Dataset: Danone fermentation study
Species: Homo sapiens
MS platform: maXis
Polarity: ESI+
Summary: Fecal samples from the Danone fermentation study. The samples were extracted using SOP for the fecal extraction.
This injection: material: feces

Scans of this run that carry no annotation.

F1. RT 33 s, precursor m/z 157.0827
#1 97.009 9
#2 97.024 10
#3 110.070 7
#4 121.028 7
#5 139.015 11
#6 139.077 11
#7 142.020 9
#8 145.020 11
#9 151.986 8
#10 157.082 100

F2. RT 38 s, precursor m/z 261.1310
#1 183.105 9
#2 192.940 9
#3 197.128 15
#4 209.068 20
#5 217.906 9
#6 237.063 21
#7 243.125 18
#8 247.082 11
#9 254.984 10
#10 261.131 100

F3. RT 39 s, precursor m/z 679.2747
#1 260.082 4
#2 337.104 34
#3 338.107 16
#4 359.877 5
#5 365.076 5
#6 365.137 100
#7 366.141 19
#8 521.678 4
#9 557.982 4
#10 597.909 4

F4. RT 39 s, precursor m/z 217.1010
#1 97.101 6
#2 105.032 6
#3 111.046 7
#4 138.048 8
#5 151.030 7
#6 161.131 11
#7 172.952 7
#8 191.058 18
#9 197.012 8
#10 217.104 100

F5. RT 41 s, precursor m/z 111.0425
#1 83.058 5
#2 87.002 27
#3 89.004 9
#4 95.947 6
#5 96.010 22
#6 97.009 8
#7 98.005 5
#8 105.015 15
#9 108.950 7
#10 111.043 100

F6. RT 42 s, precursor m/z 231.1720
#1 91.946 78
#2 106.034 66
#3 149.060 100
#4 160.986 68
#5 161.099 88
#6 168.134 66
#7 175.027 63
#8 209.066 76
#9 214.070 76
#10 228.960 73

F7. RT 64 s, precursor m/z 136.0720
#1 109.064 4
#2 121.053 6
#3 124.049 8
#4 136.073 100

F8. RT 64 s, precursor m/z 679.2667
#1 309.004 4
#2 335.102 8
#3 337.106 34
#4 338.109 17
#5 365.136 100
#6 366.143 20
#7 407.064 4
#8 569.260 6
#9 602.615 4
#10 619.037 4

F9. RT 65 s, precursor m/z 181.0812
#1 97.967 14
#2 113.963 20
#3 116.061 6
#4 124.995 7
#5 141.954 12
#6 159.968 16
#7 162.969 6
#8 175.988 6
#9 177.984 6
#10 181.085 100

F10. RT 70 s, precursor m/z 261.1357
#1 95.084 40
#2 123.078 48
#3 130.047 41
#4 132.102 49
#5 143.106 100
#6 144.959 38
#7 219.042 57
#8 236.983 40
#9 237.081 52
#10 239.038 51

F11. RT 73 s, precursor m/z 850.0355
#1 243.945 6
#2 317.934 7
#3 319.933 8
#4 436.836 7
#5 451.953 6
#6 471.954 6
#7 543.969 14
#8 675.982 15
#9 808.004 100
#10 809.005 13

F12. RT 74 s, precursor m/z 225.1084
#1 81.070 10
#2 97.966 9
#3 105.028 13
#4 153.026 10
#5 165.004 9
#6 179.006 9
#7 184.949 11
#8 184.967 12
#9 205.089 9
#10 225.110 100

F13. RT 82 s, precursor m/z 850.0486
#1 337.103 6
#2 432.944 4
#3 543.961 7
#4 563.969 7
#5 675.977 10
#6 807.855 5
#7 807.897 9
#8 808.003 100
#9 809.000 5
#10 850.040 22

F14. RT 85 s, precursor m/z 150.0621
#1 84.961 27
#2 88.012 28
#3 95.024 32
#4 97.990 30
#5 105.035 100
#6 106.032 42
#7 121.965 37
#8 126.041 27
#9 132.001 34
#10 150.059 94

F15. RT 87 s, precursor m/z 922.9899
#1 229.921 13
#2 247.932 25
#3 250.910 12
#4 319.933 12
#5 321.929 23
#6 453.945 17
#7 565.963 27
#8 677.977 81
#9 789.990 100
#10 790.987 12

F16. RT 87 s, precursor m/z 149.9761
#1 77.040 12
#2 85.944 10
#3 87.007 10
#4 99.003 12
#5 105.033 100
#6 106.034 14
#7 107.082 9
#8 131.929 10
#9 132.003 15
#10 149.977 82

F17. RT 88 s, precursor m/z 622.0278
#1 160.044 6
#2 161.064 5
#3 248.918 5
#4 337.106 13
#5 349.941 7
#6 408.106 5
#7 531.498 5
#8 540.004 17
#9 558.998 7
#10 622.027 100

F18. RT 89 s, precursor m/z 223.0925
#1 90.055 5
#2 118.908 6
#3 135.080 7
#4 149.025 5
#5 167.882 6
#6 172.954 7
#7 176.982 8
#8 209.021 11
#9 215.022 5
#10 223.091 100

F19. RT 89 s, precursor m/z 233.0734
#1 105.033 10
#2 123.114 5
#3 130.986 5
#4 179.006 5
#5 192.997 5
#6 197.013 14
#7 208.977 7
#8 209.068 5
#9 215.021 7
#10 233.077 100

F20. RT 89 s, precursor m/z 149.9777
#1 81.066 8
#2 84.079 8
#3 84.951 9
#4 105.032 100
#5 106.038 13
#6 115.011 8
#7 126.941 8
#8 131.084 7
#9 132.001 7
#10 149.976 70

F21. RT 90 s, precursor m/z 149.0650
#1 95.040 6
#2 105.032 100
#3 106.033 5
#4 113.000 6
#5 115.001 7
#6 117.041 7
#7 126.027 6
#8 130.063 6
#9 135.050 9
#10 147.079 7

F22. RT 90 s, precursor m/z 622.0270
#1 244.915 7
#2 268.985 7
#3 309.955 11
#4 332.002 7
#5 343.211 7
#6 384.920 8
#7 423.000 8
#8 475.981 9
#9 497.540 8
#10 622.033 100

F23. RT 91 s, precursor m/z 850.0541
#1 212.920 7
#2 299.926 10
#3 563.975 7
#4 675.980 16
#5 677.952 7
#6 807.996 100
#7 808.900 8
#8 809.006 27
#9 810.013 9
#10 850.049 30

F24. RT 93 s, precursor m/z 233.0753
#1 116.999 24
#2 129.990 23
#3 136.948 23
#4 159.971 23
#5 160.993 30
#6 197.014 23
#7 209.978 36
#8 210.070 28
#9 215.025 100
#10 217.106 24

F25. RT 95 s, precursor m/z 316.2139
#1 81.067 2
#2 102.091 3
#3 105.032 15
#4 149.058 100
#5 150.063 13
#6 159.067 3
#7 175.097 2
#8 216.118 3
#9 276.989 2
#10 316.213 6

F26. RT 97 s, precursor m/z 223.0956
#1 97.030 12
#2 122.067 8
#3 141.963 13
#4 185.047 10
#5 189.074 9
#6 199.041 13
#7 207.137 8
#8 211.063 8
#9 216.966 11
#10 223.094 100

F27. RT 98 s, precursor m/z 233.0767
#1 102.973 6
#2 105.033 5
#3 142.047 5
#4 170.029 4
#5 193.087 6
#6 197.008 8
#7 209.057 7
#8 213.057 5
#9 215.020 10
#10 233.078 100

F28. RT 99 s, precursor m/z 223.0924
#1 102.971 5
#2 105.036 7
#3 141.957 4
#4 156.978 5
#5 190.969 6
#6 198.956 6
#7 212.944 5
#8 223.094 100

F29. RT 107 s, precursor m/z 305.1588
#1 137.060 100
#2 147.077 43
#3 170.059 44
#4 187.053 51
#5 242.096 49
#6 242.861 46
#7 262.974 59
#8 290.792 46
#9 299.140 44
#10 303.192 46

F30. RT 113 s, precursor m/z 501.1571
#1 127.078 8
#2 137.059 15
#3 185.020 8
#4 231.046 6
#5 241.083 7
#6 241.122 7
#7 338.091 8
#8 350.090 6
#9 499.172 13
#10 501.161 100

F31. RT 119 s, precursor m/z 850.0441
#1 189.091 5
#2 357.741 5
#3 411.936 5
#4 416.862 5
#5 588.965 5
#6 655.976 9
#7 675.978 11
#8 808.000 100
#9 809.007 13
#10 850.046 29

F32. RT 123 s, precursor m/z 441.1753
#1 185.046 9
#2 185.075 10
#3 233.079 17
#4 251.119 8
#5 255.123 9
#6 277.132 8
#7 279.115 9
#8 343.133 8
#9 382.120 9
#10 441.174 100

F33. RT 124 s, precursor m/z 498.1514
#1 133.049 8
#2 153.054 12
#3 154.063 13
#4 185.081 100
#5 186.085 10
#6 209.078 8
#7 281.102 12
#8 299.111 10
#9 347.132 7
#10 498.149 29

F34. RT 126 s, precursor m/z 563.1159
#1 167.069 8
#2 251.125 100
#3 252.102 6
#4 267.126 6
#5 324.861 6
#6 337.107 10
#7 373.658 7
#8 406.653 5
#9 459.523 5
#10 560.276 9

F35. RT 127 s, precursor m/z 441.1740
#1 126.908 8
#2 201.033 8
#3 279.125 8
#4 287.045 10
#5 307.172 7
#6 310.088 13
#7 311.123 8
#8 341.123 8
#9 399.074 8
#10 441.171 100

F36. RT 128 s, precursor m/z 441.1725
#1 100.111 6
#2 107.044 5
#3 109.065 5
#4 146.963 7
#5 209.111 5
#6 219.132 5
#7 227.175 5
#8 422.200 6
#9 439.231 6
#10 441.173 100

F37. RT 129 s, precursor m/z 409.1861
#1 159.081 10
#2 244.024 12
#3 277.106 13
#4 278.161 17
#5 287.036 12
#6 294.170 11
#7 338.684 10
#8 368.049 10
#9 391.191 38
#10 409.185 100

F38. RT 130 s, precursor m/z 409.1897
#1 180.025 8
#2 191.036 9
#3 247.031 8
#4 278.163 24
#5 280.957 8
#6 369.811 8
#7 391.195 22
#8 392.197 15
#9 407.190 10
#10 409.189 100

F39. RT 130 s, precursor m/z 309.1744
#1 113.072 7
#2 129.112 5
#3 147.124 4
#4 149.058 4
#5 176.798 4
#6 177.056 6
#7 222.120 9
#8 297.107 8
#9 307.088 5
#10 309.172 100

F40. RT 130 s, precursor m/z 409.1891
#1 83.059 6
#2 105.034 5
#3 229.082 7
#4 237.985 5
#5 285.111 7
#6 339.220 6
#7 391.199 28
#8 392.189 10
#9 407.183 10
#10 409.186 100

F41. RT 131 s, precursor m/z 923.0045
#1 247.932 10
#2 321.931 13
#3 433.942 9
#4 453.949 13
#5 545.956 8
#6 565.962 23
#7 657.971 8
#8 677.978 44
#9 789.989 54
#10 923.014 100

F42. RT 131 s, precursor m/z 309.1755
#1 136.023 11
#2 147.125 15
#3 148.048 10
#4 167.107 9
#5 222.119 9
#6 223.095 9
#7 255.102 12
#8 294.763 10
#9 307.073 17
#10 309.173 100

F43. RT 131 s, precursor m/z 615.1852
#1 163.049 6
#2 299.148 8
#3 301.052 8
#4 301.073 11
#5 302.092 7
#6 337.070 12
#7 337.105 100
#8 338.110 21
#9 407.060 8
#10 580.119 7

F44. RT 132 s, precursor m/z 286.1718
#1 114.097 7
#2 131.124 10
#3 139.007 7
#4 172.131 7
#5 173.069 8
#6 209.079 7
#7 217.093 7
#8 225.080 7
#9 267.057 8
#10 286.171 100

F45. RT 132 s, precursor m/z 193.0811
#1 128.050 23
#2 132.044 6
#3 135.043 7
#4 142.052 7
#5 146.059 100
#6 147.060 17
#7 168.073 6
#8 174.052 20
#9 179.070 6
#10 193.084 12

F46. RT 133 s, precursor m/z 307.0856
#1 120.053 8
#2 184.017 9
#3 202.114 8
#4 204.046 11
#5 208.074 9
#6 209.054 13
#7 240.066 8
#8 241.111 9
#9 265.087 8
#10 307.088 100

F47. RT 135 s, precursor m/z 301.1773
#1 107.050 3
#2 114.092 3
#3 214.980 4
#4 222.064 3
#5 223.078 5
#6 231.025 3
#7 251.073 3
#8 292.177 4
#9 293.172 4
#10 301.178 100

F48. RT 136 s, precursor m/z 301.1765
#1 151.052 7
#2 191.069 12
#3 193.126 8
#4 219.065 7
#5 223.077 6
#6 241.090 6
#7 245.149 7
#8 292.172 7
#9 297.111 7
#10 301.177 100

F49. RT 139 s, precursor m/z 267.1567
#1 92.057 7
#2 112.087 14
#3 143.075 8
#4 146.099 9
#5 161.069 11
#6 172.068 10
#7 204.082 8
#8 250.178 7
#9 251.133 7
#10 267.156 100

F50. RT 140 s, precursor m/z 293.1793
#1 107.047 5
#2 114.100 5
#3 131.128 9
#4 177.057 2
#5 219.063 3
#6 223.072 3
#7 255.104 6
#8 264.158 4
#9 290.136 2
#10 293.179 100

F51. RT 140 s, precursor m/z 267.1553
#1 121.062 13
#2 128.061 7
#3 133.101 8
#4 237.101 9
#5 245.074 7
#6 248.142 8
#7 251.211 10
#8 252.131 11
#9 256.057 10
#10 267.156 100

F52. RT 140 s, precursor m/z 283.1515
#1 95.047 6
#2 147.057 6
#3 265.114 8
#4 265.143 8
#5 265.264 7
#6 266.147 6
#7 269.077 6
#8 277.059 6
#9 281.129 12
#10 283.152 100

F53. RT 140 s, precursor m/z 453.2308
#1 107.088 9
#2 159.045 8
#3 167.053 10
#4 191.112 10
#5 283.033 9
#6 365.166 8
#7 386.697 8
#8 435.217 44
#9 451.205 25
#10 453.228 100

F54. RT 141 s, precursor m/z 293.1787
#1 107.048 3
#2 114.099 2
#3 131.129 2
#4 214.123 5
#5 223.075 2
#6 255.104 5
#7 264.156 5
#8 265.077 2
#9 272.167 2
#10 293.180 100

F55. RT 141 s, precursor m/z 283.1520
#1 149.058 10
#2 179.067 7
#3 181.038 8
#4 200.051 9
#5 237.124 8
#6 260.077 9
#7 261.064 8
#8 265.139 21
#9 281.135 10
#10 283.151 100

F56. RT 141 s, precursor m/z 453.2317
#1 90.055 12
#2 262.887 12
#3 269.100 11
#4 294.178 11
#5 322.090 13
#6 362.934 11
#7 388.196 14
#8 416.417 11
#9 435.221 23
#10 453.234 100

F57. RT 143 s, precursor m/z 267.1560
#1 83.014 7
#2 86.095 7
#3 105.035 9
#4 160.993 7
#5 179.001 8
#6 187.029 13
#7 209.049 8
#8 249.120 10
#9 265.142 8
#10 267.156 100

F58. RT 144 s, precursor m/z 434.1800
#1 147.046 22
#2 151.033 22
#3 179.121 17
#4 290.067 15
#5 303.086 100
#6 304.089 35
#7 344.091 18
#8 415.251 36
#9 432.251 18
#10 432.283 24

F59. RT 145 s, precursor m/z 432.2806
#1 89.059 34
#2 133.084 28
#3 151.041 12
#4 177.118 27
#5 303.086 30
#6 415.216 16
#7 415.256 100
#8 416.258 28
#9 430.245 10
#10 432.283 27

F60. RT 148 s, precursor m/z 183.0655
#1 95.048 37
#2 105.041 12
#3 123.043 100
#4 124.043 14
#5 131.974 12
#6 140.046 23
#7 141.960 26
#8 155.068 57
#9 159.971 47
#10 183.063 82
